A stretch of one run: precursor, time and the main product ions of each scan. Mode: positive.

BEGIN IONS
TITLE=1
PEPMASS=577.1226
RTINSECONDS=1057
211.1153 6
228.1475 6
237.1188 6
239.1263 6
265.2858 15
277.0984 6
293.2972 7
313.2387 14
319.3220 11
321.2697 6
326.1519 7
338.1503 6
471.1974 10
530.2416 5
531.2590 26
532.3259 8
535.3096 9
536.2383 6
552.5640 9
553.2295 9
553.6227 7
554.2384 6
556.3981 7
558.1602 5
560.2987 12
567.4641 6
569.1323 12
575.3292 100
END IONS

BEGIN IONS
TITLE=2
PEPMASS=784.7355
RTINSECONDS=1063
501.3530 100
502.3018 56
503.2403 58
504.3921 42
527.2964 59
528.2342 28
565.5371 31
599.4119 47
603.5032 60
605.3506 28
625.4164 34
639.5255 31
640.5532 28
677.2693 45
678.0850 26
682.6402 29
721.2406 27
722.4190 36
732.1790 26
741.4520 33
754.8157 58
756.9787 31
757.5535 29
760.9904 32
764.1024 27
774.2840 28
776.3506 61
781.5396 53
END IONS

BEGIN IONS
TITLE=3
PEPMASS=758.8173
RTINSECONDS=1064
475.4084 25
496.2609 19
501.2623 52
502.2998 23
575.5583 25
577.4173 75
578.4261 22
599.3776 20
603.4454 27
605.4584 38
618.4827 19
677.2618 20
712.3044 17
713.5123 20
716.2643 34
716.8865 17
717.7670 21
720.3294 23
725.7988 24
737.3065 17
738.0555 20
742.8701 15
754.7301 68
755.1305 82
755.4692 100
755.7542 37
756.1287 22
756.4608 28
END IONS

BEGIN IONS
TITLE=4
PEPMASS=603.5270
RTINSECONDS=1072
245.2339 49
247.1688 36
263.1805 42
265.2469 100
293.1074 30
323.1692 29
339.1766 46
353.0174 32
437.2671 27
472.3326 28
511.4700 30
527.3629 45
529.4221 33
542.6469 29
545.4120 43
560.5312 29
562.3727 30
581.0275 48
581.5903 53
582.6220 44
583.3722 58
583.7844 86
585.1915 62
585.6479 47
586.4031 33
591.4757 37
595.5375 37
601.3221 32
END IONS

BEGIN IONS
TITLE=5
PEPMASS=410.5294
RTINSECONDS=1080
119.0971 2
133.1578 2
134.1453 6
135.1117 2
155.9595 1
162.1049 30
163.0834 2
190.0709 63
191.0820 7
217.0733 1
239.1170 2
283.1581 100
284.1560 16
285.1499 1
288.1202 2
289.0406 28
290.0833 4
312.1246 2
336.1902 2
367.7636 3
380.2278 2
381.2344 1
386.9000 3
390.7834 2
393.2231 3
402.4852 1
405.3034 2
407.1105 2
END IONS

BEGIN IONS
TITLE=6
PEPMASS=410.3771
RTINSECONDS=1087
119.0890 1
134.1138 4
144.1345 2
162.1043 27
163.0918 2
190.0539 62
191.0338 5
242.8241 1
283.1520 100
284.1609 19
288.1727 5
289.0582 23
289.9760 3
312.2250 2
334.0502 1
335.1472 2
336.0848 1
351.1532 1
385.6684 1
386.8919 1
388.1724 2
389.0007 1
393.1382 2
405.7628 1
END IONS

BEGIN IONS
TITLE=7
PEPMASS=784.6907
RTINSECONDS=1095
501.4064 69
502.2906 50
509.4299 37
526.2006 32
527.3292 95
529.1569 48
571.8193 35
577.4358 40
599.3864 37
682.7152 32
683.1696 46
683.4816 49
684.5039 88
685.4678 100
686.3517 54
691.3657 51
692.3713 48
722.7170 35
723.7690 62
725.0372 34
738.3257 37
739.5446 35
754.3170 58
765.0568 38
767.2288 46
772.5218 40
782.4379 37
783.0076 33
END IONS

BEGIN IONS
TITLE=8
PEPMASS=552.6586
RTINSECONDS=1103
359.9166 12
361.9120 100
362.9077 11
455.2140 8
472.0955 4
472.9196 4
473.2775 6
473.8189 6
474.1466 4
474.6846 5
475.6528 9
476.0903 5
479.7556 5
489.6654 7
490.5154 8
490.8962 9
491.3025 11
491.7879 17
492.1301 8
493.0070 8
493.6656 4
494.5360 7
496.5201 4
499.0917 4
522.7394 9
523.1411 13
523.5726 18
523.8927 7
END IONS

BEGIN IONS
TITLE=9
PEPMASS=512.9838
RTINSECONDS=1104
435.1924 67
437.1807 71
455.2771 58
477.2312 45
484.0243 47
484.6607 85
485.2705 61
485.5718 76
486.0209 100
486.5903 90
488.1033 48
489.6525 50
490.3231 75
491.2882 88
491.6738 67
491.9211 47
492.4144 93
492.6952 64
492.9965 47
493.5154 79
494.9161 72
495.1664 45
496.1463 55
503.0007 51
503.3872 70
504.4835 55
506.9829 46
509.5667 45
END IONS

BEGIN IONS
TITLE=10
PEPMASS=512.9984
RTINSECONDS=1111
437.1956 55
455.2685 40
467.1711 37
473.3619 32
475.7590 31
483.6975 39
484.6730 44
485.0028 44
485.5388 65
485.9698 47
486.3470 52
486.7169 75
491.2507 86
491.7619 85
492.2943 41
492.6885 47
493.2726 100
493.7131 39
494.7789 54
495.1006 33
495.6720 45
497.2225 36
503.7851 35
504.0821 50
504.4342 32
505.1413 42
505.6713 44
507.4449 30
END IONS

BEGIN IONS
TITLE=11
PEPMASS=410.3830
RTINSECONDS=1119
134.1013 8
162.1313 24
163.0925 3
190.0521 66
191.0577 6
244.9512 2
268.0216 1
283.1349 100
284.1630 24
288.8056 10
289.0991 22
290.0374 3
307.0861 2
312.0760 2
317.8970 1
318.6880 1
334.0999 2
336.1346 2
350.1058 2
352.0052 2
375.9910 1
379.2505 1
380.2198 2
387.7037 5
388.3533 2
390.7408 1
399.3508 5
407.8575 2
END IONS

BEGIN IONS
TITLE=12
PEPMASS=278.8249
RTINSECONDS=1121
109.1214 14
151.1019 8
175.0841 13
179.0860 8
200.9863 15
202.9533 9
213.8728 7
217.8654 8
219.0414 75
220.0036 20
230.9935 8
236.8836 9
241.7719 30
249.8660 13
253.8002 15
254.8985 10
257.9433 55
258.9714 41
259.1257 11
259.8287 15
260.7527 24
261.0818 14
263.1896 13
275.9680 39
276.3402 29
276.8528 100
277.3029 19
END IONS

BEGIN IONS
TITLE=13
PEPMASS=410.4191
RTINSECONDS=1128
134.1779 9
135.1245 2
162.0735 36
163.0813 2
190.0486 81
191.0426 10
260.1651 2
283.1827 100
284.1852 24
285.2707 2
288.2463 4
289.0412 27
290.0630 4
318.6584 2
322.1788 1
334.1274 2
336.1385 5
352.0781 2
367.6884 2
383.1640 2
384.7022 2
387.4513 2
387.7020 3
389.8442 2
391.1640 5
391.9420 2
393.1347 3
397.2299 4
END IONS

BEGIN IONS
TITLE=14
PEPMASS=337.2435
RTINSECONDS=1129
115.1211 8
143.0203 25
183.9291 4
189.0390 73
189.9875 4
193.0506 5
198.0146 3
205.0853 100
206.0918 15
221.0769 8
231.0430 23
236.9462 5
238.0316 5
249.0459 33
266.1095 5
267.0646 94
268.0748 6
275.8866 6
278.9205 5
291.8486 12
292.8006 6
293.8195 24
300.8571 4
303.1280 4
307.9283 4
310.7991 5
319.9735 4
325.7158 4
END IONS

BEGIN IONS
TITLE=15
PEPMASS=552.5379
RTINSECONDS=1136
359.8884 21
361.8242 100
362.8502 10
455.2017 11
472.6919 7
473.2587 15
488.9216 7
490.0143 11
490.8994 14
491.1632 11
491.8883 13
492.4185 12
492.7701 16
493.4001 20
493.7712 13
494.4022 8
494.7107 12
495.2039 11
499.1290 8
499.9264 11
500.8840 9
506.9843 13
516.0701 10
523.3963 21
523.7784 14
527.8938 8
534.1746 9
535.9504 8
END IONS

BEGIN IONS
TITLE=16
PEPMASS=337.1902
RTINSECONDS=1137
115.0795 8
143.0700 26
189.0262 80
189.9773 5
193.1268 6
203.1648 4
205.0958 100
206.1132 9
219.8748 3
221.0630 11
231.0345 19
236.9266 6
249.0740 29
250.0733 3
251.9671 3
266.0530 6
267.0321 82
268.0692 10
274.9834 4
291.8283 9
292.7850 6
293.8614 15
299.2397 4
307.8943 5
310.8205 5
318.6822 3
319.0773 3
335.3607 5
END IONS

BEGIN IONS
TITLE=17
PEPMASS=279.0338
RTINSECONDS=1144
105.1152 9
107.0839 21
119.1166 23
123.0533 26
139.1153 22
148.9073 38
167.0216 12
171.1780 39
174.1156 27
179.0844 9
201.0222 31
201.9579 8
218.9577 7
235.0235 18
236.1469 19
237.8652 12
247.0536 22
248.9592 42
249.2098 13
250.0522 6
258.7733 28
259.8035 11
260.8734 18
261.2117 14
262.1147 19
263.1670 100
275.9279 18
277.0222 25
END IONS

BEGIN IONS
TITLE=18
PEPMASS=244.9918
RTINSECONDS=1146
108.9281 16
109.1213 18
120.0501 100
131.0430 3
147.0752 25
149.0846 34
161.1160 68
172.9058 29
174.0222 32
186.2402 10
197.8970 52
200.9287 70
202.0220 32
202.9896 25
203.8945 9
213.0746 6
214.9906 18
217.0962 70
220.8660 27
225.8290 35
226.7996 5
227.2093 21
228.8966 30
END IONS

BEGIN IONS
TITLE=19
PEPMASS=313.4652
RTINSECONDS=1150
103.1155 40
122.0822 13
123.1465 27
137.1337 21
139.1136 11
149.1778 39
159.1145 28
169.0540 23
187.0838 21
215.2405 12
219.1469 16
239.0525 12
240.2406 26
242.8962 10
252.9980 28
257.2223 100
258.0993 37
258.3012 11
271.2710 10
272.8774 9
277.3029 20
284.3400 35
288.1009 27
291.7103 30
293.7714 13
297.3076 23
302.7731 31
305.6779 14
END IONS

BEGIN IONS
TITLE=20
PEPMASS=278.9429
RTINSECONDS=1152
106.9884 12
119.0426 22
125.1422 15
148.9285 19
161.1080 48
165.1781 18
175.1465 40
179.0415 40
184.1812 49
185.1778 30
203.1778 39
218.9512 100
230.9905 14
233.0842 22
235.1639 46
243.2093 31
245.0556 24
258.0225 33
258.9617 38
261.0233 27
261.2586 35
262.2402 17
262.7405 29
263.0778 60
263.3152 27
270.3031 18
271.1467 56
276.8344 19
END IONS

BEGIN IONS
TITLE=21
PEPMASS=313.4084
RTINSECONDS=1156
103.0834 18
109.0699 24
111.0671 48
125.0534 15
135.1467 10
137.1427 20
143.1813 9
151.0845 36
155.0208 12
156.1147 5
163.0218 11
165.0526 18
172.1732 4
176.0516 7
206.1795 6
221.1614 35
239.0049 16
239.1833 12
253.9276 14
257.2115 100
267.9274 20
272.9284 8
275.7095 36
279.7407 26
291.7702 5
296.2197 29
309.7711 6
311.8557 27
END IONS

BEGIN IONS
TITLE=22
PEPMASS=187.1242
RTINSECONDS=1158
113.0219 12
114.9963 66
124.9320 8
133.9281 7
135.9440 34
140.9415 8
141.1458 3
142.1041 5
142.9756 14
143.9594 22
144.9284 3
145.8690 10
146.8960 2
148.0825 5
155.0486 6
155.9282 9
158.8647 34
161.9113 10
163.9014 100
164.9306 3
181.9524 8
END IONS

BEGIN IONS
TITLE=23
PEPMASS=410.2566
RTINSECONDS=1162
118.1428 4
119.0227 3
134.0974 3
135.0221 2
162.0848 40
190.0456 53
191.0211 3
231.2093 5
282.8307 11
283.1117 100
284.1846 33
288.2162 5
288.8661 16
289.1562 3
290.1058 5
319.8539 4
329.2092 4
341.9924 2
351.1701 4
364.8023 3
381.0538 9
383.2948 7
384.2407 3
387.6882 3
397.1531 4
399.4283 3
400.9909 5
403.1781 3
END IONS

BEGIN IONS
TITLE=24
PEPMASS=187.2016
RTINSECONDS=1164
102.0091 4
114.9981 41
125.0112 28
129.0063 7
135.9897 67
136.1060 9
137.9720 21
141.9831 21
142.8998 8
144.1402 10
144.9904 2
145.9446 13
153.8337 2
154.9275 3
157.0362 8
158.9128 34
163.9174 100
164.9130 9
168.9627 11
171.9275 7
172.1187 11
176.9316 2
181.8742 13
END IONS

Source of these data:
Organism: Fungi
MS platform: amaZon X
Preparation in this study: Crude extracts of fungal strains in pure culture analysed by UPLC-ESI-MS/MS on an amaZon X ion trap.
Material: crude extract of pure fungal culture
Setting: root endosphere isolate
Method: UPLC-ESI-MS/MS, amaZon X
Dataset: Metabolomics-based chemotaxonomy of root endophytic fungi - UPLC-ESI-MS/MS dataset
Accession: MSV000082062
